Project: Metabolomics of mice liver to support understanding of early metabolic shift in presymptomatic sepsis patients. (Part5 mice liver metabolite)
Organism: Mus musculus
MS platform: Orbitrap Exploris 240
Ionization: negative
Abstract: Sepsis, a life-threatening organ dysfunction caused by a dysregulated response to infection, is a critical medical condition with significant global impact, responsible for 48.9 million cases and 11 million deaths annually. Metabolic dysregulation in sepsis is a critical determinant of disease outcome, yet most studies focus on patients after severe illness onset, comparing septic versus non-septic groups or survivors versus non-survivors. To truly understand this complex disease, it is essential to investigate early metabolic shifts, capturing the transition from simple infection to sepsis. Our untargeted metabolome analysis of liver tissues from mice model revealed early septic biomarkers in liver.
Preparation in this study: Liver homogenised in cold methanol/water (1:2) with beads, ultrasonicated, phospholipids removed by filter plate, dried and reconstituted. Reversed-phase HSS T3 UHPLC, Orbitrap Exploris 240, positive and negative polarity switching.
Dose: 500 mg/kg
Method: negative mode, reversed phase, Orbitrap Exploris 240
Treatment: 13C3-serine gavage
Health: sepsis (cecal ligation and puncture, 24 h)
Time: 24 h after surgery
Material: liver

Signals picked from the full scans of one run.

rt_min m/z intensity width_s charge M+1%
6.06 199.109 6.1e4 3 - -
6.06 359.958 5.3e4 3 - -
6.06 323.982 5.3e4 3 - -
6.06 318.167 4.8e4 3 - -
6.07 339.992 7.3e4 3 - -
6.07 350.021 6.2e4 3 - -
6.07 438.073 5.1e4 3 - -
6.07 375.969 5.0e4 3 - -
6.08 102.949 3.0e5 3 - -
6.08 715.920 6.6e4 3 - -
6.09 149.887 1.2e5 66 - -
6.09 334.144 9.7e4 3 - -
6.09 423.037 7.6e4 3 - -
6.09 320.129 7.5e4 3 - -
6.09 171.012 6.7e4 7 - -
6.09 671.370 5.8e4 3 - -
6.09 378.039 4.2e4 3 - -
6.09 346.102 4.1e4 3 - -
6.10 318.149 9.6e4 3 - -
6.10 302.172 7.9e4 3 - -
6.10 204.897 5.4e4 57 - -
6.11 292.130 2.8e5 3 - -
6.11 357.251 1.3e5 3 - -
6.11 330.204 9.2e4 3 - -
6.11 708.383 7.3e4 3 2 91
6.12 221.093 3.0e5 3 - -
6.12 599.316 8.9e4 3 2 65
6.12 320.162 8.3e4 3 - -
6.13 406.050 2.3e5 3 - -
6.13 396.022 1.8e5 3 - -
6.13 288.157 1.3e5 3 - -
6.13 315.117 1.0e5 5 - -
6.13 358.198 8.7e4 3 - -
6.13 346.162 8.2e4 3 - -
6.13 385.993 7.0e4 3 - -
6.13 375.121 6.1e4 3 - -
6.13 398.018 5.0e4 3 - -
6.13 156.103 5.0e4 5 - -
6.13 201.124 4.7e4 4 - -
6.15 472.278 1.3e5 3 - -
6.15 636.343 1.2e5 3 2 74
6.15 260.104 1.1e5 2 - -
6.15 274.120 7.6e4 3 - -
6.15 350.172 7.3e4 3 - -
6.15 408.178 4.4e4 3 - -
6.16 203.082 2.9e5 3 - -
6.16 348.005 2.3e5 3 - -
6.16 349.013 1.7e5 3 1 20
6.16 300.193 1.6e5 3 - -
6.16 355.028 8.1e4 3 - -
6.16 329.081 7.9e4 3 - -
6.16 319.052 7.9e4 3 - -
6.16 438.073 7.9e4 3 - -
6.16 414.186 7.1e4 3 - -
6.16 338.984 6.7e4 3 - -
6.16 337.976 6.1e4 3 - -
6.16 271.070 5.9e4 3 - -
6.16 297.143 5.0e4 3 - -
6.16 343.149 4.7e4 3 - -
6.16 417.000 4.5e4 3 - -
6.16 328.073 4.4e4 4 - -
6.17 364.049 2.5e5 3 1 18
6.17 385.257 1.7e5 3 - -
6.17 354.021 1.1e5 3 - -
6.17 366.214 1.0e5 3 - -
6.17 145.051 6.7e4 5 - -
6.17 356.017 6.6e4 3 - -
6.17 402.149 5.9e4 5 - -
6.17 552.782 5.5e4 3 - -
6.17 357.025 4.7e4 4 - -
6.17 324.133 4.3e4 6 - -
6.17 318.167 4.2e4 3 - -
6.18 334.977 8.9e4 3 - -
6.18 324.948 5.2e4 3 - -
6.18 370.954 4.7e4 3 - -
6.19 370.002 2.8e5 3 - -
6.19 315.927 9.6e4 3 - -
6.19 142.051 8.9e4 3 - -
6.19 317.924 8.6e4 3 - -
6.19 148.044 8.4e4 3 - -
6.19 371.999 7.7e4 3 - -
6.19 361.971 7.5e4 3 - -
6.19 325.005 6.9e4 3 - -
6.19 279.951 6.8e4 3 - -
6.19 117.056 6.5e4 3 - -
6.19 360.981 5.8e4 3 - -
6.19 243.033 4.7e4 3 - -
6.19 761.431 4.4e4 3 - -
6.20 364.036 1.6e5 3 - -
6.20 354.008 1.3e5 3 - -
6.20 379.112 1.2e5 3 - -
6.20 359.974 1.2e5 3 - -
6.20 389.984 7.2e4 3 - -
6.20 391.981 4.8e4 3 - -
6.20 258.146 4.3e4 3 - -
6.20 356.004 4.1e4 3 - -
6.21 740.411 1.1e5 3 - -
6.21 272.162 8.1e4 3 - -
6.21 316.151 5.1e4 4 - -
6.21 360.178 4.9e4 7 - -
